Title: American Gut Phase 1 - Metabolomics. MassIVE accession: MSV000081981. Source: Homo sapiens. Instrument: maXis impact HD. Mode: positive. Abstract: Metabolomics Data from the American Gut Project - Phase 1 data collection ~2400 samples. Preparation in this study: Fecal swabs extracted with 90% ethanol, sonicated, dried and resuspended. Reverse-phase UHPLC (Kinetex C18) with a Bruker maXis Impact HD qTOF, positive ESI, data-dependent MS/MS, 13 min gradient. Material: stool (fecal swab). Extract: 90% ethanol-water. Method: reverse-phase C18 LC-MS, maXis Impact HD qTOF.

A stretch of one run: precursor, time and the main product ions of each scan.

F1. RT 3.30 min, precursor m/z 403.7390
89.059  100, 133.085  92, 395.225  75, 166.090  47,
210.115  43, 188.102  39, 144.076  38, 177.110  34,
395.729  26, 232.129  24, 254.141  18, 221.137  16,
384.238  14, 392.745  11, 199.127  11, 384.738  10,
276.155  9, 175.097  6

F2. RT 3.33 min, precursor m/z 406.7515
89.059  100, 133.085  69, 177.111  43, 155.098  29,
124.080  18, 221.139  15, 102.067  12, 80.054  12,
146.092  10, 199.124  10, 90.062  8, 87.043  8,
134.088  6, 265.164  6, 164.105  5, 175.094  4,
111.072  3, 131.069  3

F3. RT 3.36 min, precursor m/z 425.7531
89.059  100, 133.085  100, 417.240  59, 177.111  55,
188.103  50, 166.089  33, 221.139  29, 210.117  25,
232.130  22, 417.742  21, 144.075  21, 199.125  13,
254.142  13, 276.154  13, 406.248  12, 155.098  12,
124.079  11, 87.043  9

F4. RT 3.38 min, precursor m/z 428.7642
133.085  100, 89.059  93, 177.111  51, 155.099  30,
221.138  22, 102.068  21, 124.080  21, 80.054  19,
199.125  12, 168.108  10, 87.043  9, 146.095  9,
134.088  6, 164.102  6, 131.069  4, 265.164  4,
239.151  4, 243.151  4

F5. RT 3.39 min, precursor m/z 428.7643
89.059  100, 133.085  100, 177.112  59, 155.099  34,
102.067  31, 221.137  24, 80.055  20, 199.125  18,
124.079  14, 87.043  13, 146.094  9, 90.062  8,
131.070  7, 265.163  6, 107.072  5, 283.174  5,
134.087  5, 164.102  4

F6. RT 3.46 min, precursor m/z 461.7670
89.059  100, 133.085  98, 166.091  47, 177.111  47,
221.138  33, 144.077  31, 188.103  27, 210.115  25,
199.123  22, 134.088  14, 90.063  13, 155.097  13,
232.131  12, 450.777  10, 254.144  8, 103.038  7,
80.054  7, 222.137  7

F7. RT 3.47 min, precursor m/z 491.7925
133.085  100, 89.059  87, 483.282  66, 177.112  47,
483.783  45, 188.102  35, 210.117  34, 254.142  26,
166.090  22, 144.077  20, 232.130  18, 480.800  18,
276.157  15, 481.304  14, 221.138  14, 472.290  14,
484.282  12, 265.165  12

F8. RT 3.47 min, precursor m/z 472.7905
133.085  100, 89.059  78, 177.112  55, 199.124  27,
155.099  27, 102.067  20, 221.138  18, 124.079  11,
146.093  10, 80.054  8, 87.043  8, 265.164  7,
243.153  6, 134.089  5, 90.062  5, 168.106  4,
103.039  3, 175.093  3

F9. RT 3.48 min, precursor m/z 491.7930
89.059  100, 133.086  91, 177.112  53, 483.281  52,
188.103  38, 221.139  36, 254.143  31, 232.129  30,
483.783  29, 210.117  29, 491.789  27, 480.804  22,
166.089  19, 276.156  18, 144.076  16, 472.286  15,
481.309  12, 199.124  10

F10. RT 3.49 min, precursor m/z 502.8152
89.059  100, 133.085  76, 177.111  55, 221.139  43,
501.261  38, 188.103  28, 199.125  26, 166.090  22,
144.077  17, 232.130  15, 243.153  14, 87.043  14,
155.098  14, 210.119  10, 265.166  9, 254.143  8,
502.814  8, 90.063  7

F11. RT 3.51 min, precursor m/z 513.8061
89.059  100, 133.085  89, 505.294  67, 177.112  46,
513.801  41, 505.794  41, 188.102  33, 502.816  26,
166.090  23, 232.127  22, 210.115  22, 221.138  17,
254.142  16, 503.318  12, 494.302  11, 144.076  10,
506.295  10, 276.155  9

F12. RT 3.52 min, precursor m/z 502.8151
133.085  100, 89.059  99, 177.111  62, 221.139  41,
166.089  30, 199.125  25, 188.103  21, 501.262  16,
155.098  15, 210.116  14, 144.077  14, 243.151  12,
494.306  11, 232.128  10, 265.166  8, 124.080  8,
283.176  7, 87.042  7

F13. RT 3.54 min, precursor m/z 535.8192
133.085  100, 527.307  78, 89.059  72, 535.818  67,
177.112  46, 210.116  37, 524.831  36, 527.807  33,
276.153  21, 221.139  21, 525.331  19, 254.142  19,
144.075  19, 166.089  18, 188.102  18, 232.132  16,
516.314  13, 528.309  11

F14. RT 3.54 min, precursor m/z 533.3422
133.086  100, 89.058  89, 527.305  63, 177.112  53,
524.827  40, 221.140  33, 144.077  29, 188.102  29,
166.090  28, 525.330  24, 210.115  24, 232.129  23,
533.346  23, 527.809  23, 254.142  20, 516.319  20,
525.833  12, 243.150  10

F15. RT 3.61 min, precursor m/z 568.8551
89.059  100, 133.085  99, 177.111  54, 221.137  31,
188.104  19, 567.298  18, 166.090  16, 243.150  16,
232.128  12, 144.077  12, 210.113  12, 568.854  12,
254.145  11, 87.043  10, 199.124  10, 265.165  8,
155.097  7, 560.346  7

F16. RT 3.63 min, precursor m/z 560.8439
89.059  100, 133.086  80, 177.111  70, 221.138  33,
199.125  18, 155.100  18, 124.080  16, 243.151  14,
265.165  13, 102.068  13, 146.093  13, 80.054  10,
87.043  9, 175.096  9, 134.087  8, 131.068  7,
117.090  6, 178.119  5

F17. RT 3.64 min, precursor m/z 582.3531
133.085  100, 89.059  72, 177.112  65, 221.139  37,
579.845  28, 580.349  26, 155.099  22, 199.125  21,
571.333  20, 243.152  18, 571.834  16, 265.164  14,
124.080  11, 87.043  10, 254.143  10, 102.066  9,
146.093  8, 175.095  8

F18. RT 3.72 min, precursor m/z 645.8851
645.885  100, 133.085  85, 89.059  56, 637.371  48,
643.408  44, 177.112  42, 634.895  38, 643.909  33,
637.875  27, 635.391  18, 221.138  18, 102.067  10,
232.129  9, 243.150  9, 254.140  9, 134.090  9,
166.091  9, 635.900  8

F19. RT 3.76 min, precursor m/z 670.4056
667.899  100, 133.085  83, 177.112  69, 89.059  68,
668.402  61, 221.138  42, 668.902  28, 265.164  23,
659.386  22, 199.125  19, 243.150  15, 155.100  15,
659.885  14, 254.142  10, 117.090  10, 309.189  9,
87.042  8, 188.102  8

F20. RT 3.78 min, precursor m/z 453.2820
133.085  100, 89.059  100, 177.112  70, 102.068  38,
124.080  33, 221.135  30, 166.091  25, 155.098  20,
188.103  18, 210.115  15, 146.092  15, 199.124  13,
80.055  12, 134.090  12, 215.127  11, 87.042  11,
243.154  9, 144.078  9

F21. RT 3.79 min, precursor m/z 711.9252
711.925  100, 709.448  76, 133.085  67, 89.060  52,
709.951  42, 177.112  28, 700.931  21, 703.407  18,
703.917  15, 701.934  11, 243.154  11, 221.139  10,
265.166  9, 701.433  8, 144.077  7, 704.418  7,
166.091  6, 210.112  6

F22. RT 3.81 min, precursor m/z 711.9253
711.925  100, 133.085  72, 89.059  58, 709.949  49,
709.444  42, 177.111  42, 700.936  33, 221.139  27,
703.413  19, 243.148  17, 87.043  16, 701.437  14,
703.917  12, 155.098  9, 199.126  9, 704.427  9,
265.165  9, 701.933  8

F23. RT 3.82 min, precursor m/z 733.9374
733.938  100, 133.085  58, 731.461  56, 177.111  54,
89.059  48, 731.966  44, 722.950  25, 725.424  16,
221.138  13, 265.166  11, 723.451  11, 726.429  10,
725.932  9, 723.949  8, 102.067  8, 124.079  8,
87.042  7, 175.096  7

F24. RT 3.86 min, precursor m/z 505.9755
133.085  100, 89.059  75, 177.111  55, 155.098  34,
124.081  29, 102.067  23, 146.094  20, 221.138  20,
80.054  16, 199.124  16, 87.043  10, 166.090  8,
168.107  8, 134.089  7, 144.076  7, 188.103  6,
243.151  6, 175.096  5

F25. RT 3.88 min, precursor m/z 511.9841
133.086  100, 89.059  93, 177.112  60, 124.079  25,
221.138  23, 80.054  22, 166.091  22, 155.098  21,
146.093  20, 102.067  19, 188.102  16, 243.151  15,
144.079  15, 199.125  11, 87.043  11, 210.116  11,
178.114  9, 353.214  8

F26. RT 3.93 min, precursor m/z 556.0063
133.085  100, 89.059  85, 177.112  69, 221.138  31,
188.103  27, 155.099  23, 124.080  22, 166.090  22,
210.116  20, 199.124  19, 144.077  18, 243.150  17,
232.130  16, 146.094  15, 102.068  13, 265.165  12,
87.043  12, 254.142  10

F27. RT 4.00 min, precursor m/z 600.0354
133.085  100, 89.059  95, 177.112  76, 221.136  30,
199.125  29, 243.149  22, 87.043  20, 166.090  16,
102.067  16, 188.103  16, 155.098  15, 124.080  14,
265.163  14, 146.093  11, 232.128  10, 131.070  10,
210.115  10, 80.054  10

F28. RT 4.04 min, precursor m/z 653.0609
133.085  100, 89.059  81, 177.111  73, 221.137  40,
199.125  24, 155.099  23, 265.164  21, 243.152  18,
102.067  17, 124.080  15, 87.043  13, 146.094  12,
210.116  11, 188.102  10, 80.055  9, 117.090  9,
168.106  8, 166.090  8

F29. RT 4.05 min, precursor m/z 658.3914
133.085  100, 89.059  74, 177.112  72, 658.385  43,
221.137  32, 656.733  24, 188.103  20, 651.058  19,
199.125  17, 144.076  17, 265.160  16, 210.115  15,
124.081  15, 166.089  14, 243.151  14, 117.090  12,
146.094  12, 254.142  12

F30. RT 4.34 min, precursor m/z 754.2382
133.090  100, 177.118  78, 89.062  75, 221.146  50,
199.132  29, 243.161  26, 124.085  25, 265.174  24,
155.104  23, 146.098  22, 87.047  17, 168.113  17,
102.071  16, 117.094  12, 190.127  12, 309.202  10,
80.057  10, 175.102  9

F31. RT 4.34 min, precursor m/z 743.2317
133.090  100, 177.118  82, 89.063  76, 221.146  48,
199.132  31, 124.085  26, 265.174  25, 155.104  25,
243.161  25, 146.099  21, 87.047  20, 102.071  17,
168.113  16, 117.095  12, 80.057  12, 190.127  11,
309.202  11, 131.074  9

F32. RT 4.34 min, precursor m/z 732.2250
133.090  100, 89.063  77, 177.118  76, 221.146  47,
199.133  32, 124.085  27, 265.174  23, 155.105  22,
102.071  21, 243.160  20, 146.099  20, 87.047  20,
168.113  15, 80.057  13, 117.095  12, 190.127  12,
131.075  9, 309.202  9

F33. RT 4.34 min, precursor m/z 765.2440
133.090  100, 89.062  77, 177.118  69, 221.146  44,
199.132  24, 124.085  23, 265.174  23, 243.160  20,
146.099  20, 155.104  17, 87.047  16, 102.071  16,
168.113  14, 117.095  12, 80.057  11, 190.127  11,
309.202  8, 131.075  7

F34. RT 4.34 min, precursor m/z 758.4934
133.090  100, 89.062  74, 177.118  64, 221.146  32,
124.085  25, 102.071  21, 87.047  20, 199.132  18,
146.099  18, 265.175  16, 155.104  16, 243.160  14,
80.057  12, 168.113  12, 117.095  11, 175.102  8,
190.128  8, 131.074  8

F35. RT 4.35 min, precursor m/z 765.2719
133.095  100, 177.124  79, 89.066  73, 221.154  50,
199.139  31, 243.168  26, 124.089  26, 265.184  25,
155.110  24, 146.104  21, 87.050  19, 102.075  18,
168.119  16, 117.099  13, 190.133  12, 309.213  12,
80.060  10, 175.109  10

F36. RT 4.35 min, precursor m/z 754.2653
133.095  100, 177.124  79, 89.066  78, 221.154  48,
199.140  29, 243.169  25, 124.089  25, 265.184  23,
146.104  23, 155.110  22, 168.119  19, 87.050  19,
102.074  19, 117.099  13, 80.060  12, 190.133  12,
309.213  11, 131.079  10

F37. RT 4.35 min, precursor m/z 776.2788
133.095  100, 177.124  73, 89.066  71, 221.154  46,
199.139  28, 265.183  26, 243.169  24, 124.089  22,
146.104  20, 155.110  19, 87.050  19, 102.074  16,
168.119  14, 117.099  13, 190.133  12, 309.213  10,
131.079  9, 175.108  9

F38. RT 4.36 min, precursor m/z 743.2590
133.095  100, 89.066  74, 177.124  72, 221.155  44,
199.139  30, 124.089  28, 155.109  22, 146.104  19,
87.050  19, 102.075  19, 265.184  19, 243.169  18,
168.119  16, 80.060  15, 117.098  12, 190.134  11,
309.215  9, 212.150  7

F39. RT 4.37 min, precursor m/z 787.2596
133.090  100, 177.118  85, 89.062  73, 221.147  51,
199.133  31, 243.161  26, 265.174  25, 146.099  22,
124.085  22, 155.105  21, 87.047  19, 168.113  18,
102.071  16, 117.095  13, 190.127  13, 309.202  11,
80.057  9, 131.075  9

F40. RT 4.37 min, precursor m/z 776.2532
133.090  100, 89.063  78, 177.119  62, 221.147  36,
124.085  25, 199.132  23, 102.071  21, 87.047  21,
243.160  20, 146.099  20, 265.174  19, 155.104  18,
168.113  13, 80.057  13, 117.095  12, 190.127  10,
309.203  9, 175.102  8

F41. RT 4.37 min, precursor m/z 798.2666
133.090  100, 89.063  71, 177.118  70, 221.146  42,
265.175  27, 199.133  26, 243.161  24, 124.085  22,
87.047  19, 146.099  19, 155.105  18, 102.071  18,
168.113  15, 117.095  14, 309.202  11, 80.058  11,
190.127  10, 212.140  9

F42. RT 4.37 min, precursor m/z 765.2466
133.090  100, 89.062  79, 177.118  75, 221.146  45,
199.132  31, 124.085  26, 243.161  24, 146.099  23,
155.105  22, 102.071  21, 87.047  19, 265.175  19,
117.095  15, 168.113  14, 80.058  13, 190.127  11,
131.075  10, 175.102  9

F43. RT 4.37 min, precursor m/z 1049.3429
133.091  100, 89.063  81, 177.118  57, 1049.342  29,
221.147  27, 124.085  18, 87.047  17, 265.175  17,
146.099  13, 131.075  11, 117.095  11, 155.105  11,
309.202  10, 1047.677  10, 353.229  9, 1047.343  9,
175.102  8, 102.071  8

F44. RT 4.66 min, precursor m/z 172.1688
172.167  100, 150.012  11, 149.940  7, 116.098  6,
89.938  5

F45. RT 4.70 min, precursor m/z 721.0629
133.086  100, 177.112  67, 89.059  66, 146.093  62,
168.106  40, 102.068  27, 221.139  26, 124.081  22,
155.098  21, 117.091  19, 87.043  19, 243.152  19,
80.055  18, 199.127  17, 265.161  16, 212.131  12,
166.091  11, 134.089  11

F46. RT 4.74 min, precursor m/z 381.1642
321.167  100, 161.131  46, 261.144  40, 201.123  35,
121.099  29, 323.144  26, 379.177  24, 322.174  22,
259.131  17, 107.088  16, 319.152  16, 183.099  14,
87.045  12, 83.009  12, 369.006  12, 262.151  12,
139.111  11, 143.108  11

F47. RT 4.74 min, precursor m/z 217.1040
217.104  100, 134.066  12, 158.115  9, 151.944  9,
199.990  8, 118.921  6, 135.929  6, 181.118  5

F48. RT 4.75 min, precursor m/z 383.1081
381.186  100, 121.101  20, 321.168  19, 383.113  18,
323.160  8, 161.129  8, 261.141  7, 119.084  7,
262.142  6, 134.102  5, 135.080  5, 263.119  5,
117.087  5, 342.127  4, 117.139  4, 191.102  4,
322.177  4, 225.016  4

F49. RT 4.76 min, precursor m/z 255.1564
255.154  100, 195.141  11, 164.992  8, 121.104  7,
89.059  6, 141.085  6, 251.128  5, 135.115  5,
239.138  5, 171.011  5, 237.168  4, 236.215  4,
236.829  4

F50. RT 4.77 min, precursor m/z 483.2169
483.215  100, 481.223  28, 421.188  22, 363.181  16,
252.131  13, 233.186  13, 133.085  11, 167.095  11,
226.186  11, 255.113  11, 372.169  11, 233.119  10,
251.126  10, 303.170  10, 423.175  10, 95.081  10,
225.186  9, 163.109  9

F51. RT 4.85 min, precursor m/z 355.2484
355.245  100, 337.181  6, 277.182  5, 353.269  5,
187.154  5, 209.111  4, 311.087  4, 353.193  4,
91.054  4, 144.978  4, 168.135  4, 167.054  4,
195.140  4, 197.059  4, 212.875  4, 283.170  4,
251.994  4, 139.071  4

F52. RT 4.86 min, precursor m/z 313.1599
313.164  100, 311.214  16, 133.100  14, 187.008  14,
84.087  10, 169.157  9, 158.117  9, 144.032  8,
151.080  7, 311.134  7, 137.056  7, 197.088  7,
246.074  7, 285.062  7, 119.068  6, 233.171  6,
142.943  5, 185.020  5

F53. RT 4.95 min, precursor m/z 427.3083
171.137  100, 409.278  14, 172.141  12, 410.288  4,
133.084  3

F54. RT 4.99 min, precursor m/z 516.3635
171.138  100, 514.359  26, 497.333  21, 172.141  12,
133.085  6, 498.336  6, 89.059  4, 177.112  2,
303.216  2

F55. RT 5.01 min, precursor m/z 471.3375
171.137  100, 453.308  18, 172.141  11, 454.309  5,
471.337  5, 89.059  4, 133.085  3, 177.110  2,
173.142  2

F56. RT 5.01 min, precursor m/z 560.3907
171.138  100, 558.385  38, 541.360  19, 172.141  11,
133.085  6, 89.059  5, 542.361  5, 560.389  2,
177.111  2

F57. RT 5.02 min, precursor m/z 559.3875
171.137  100, 541.358  23, 559.389  14, 172.141  10,
133.085  6, 542.361  6, 89.059  4, 177.112  4

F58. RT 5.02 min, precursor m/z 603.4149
171.137  100, 585.386  16, 603.413  15, 172.142  11,
133.085  6, 586.389  6, 89.059  5, 177.110  4

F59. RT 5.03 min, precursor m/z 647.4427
171.137  100, 647.440  33, 629.411  19, 172.140  14,
133.085  10, 89.059  7, 630.412  6, 177.112  4,
265.164  2

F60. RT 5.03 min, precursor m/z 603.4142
171.137  100, 603.416  17, 585.384  15, 172.141  10,
133.085  7, 89.058  5, 586.386  4
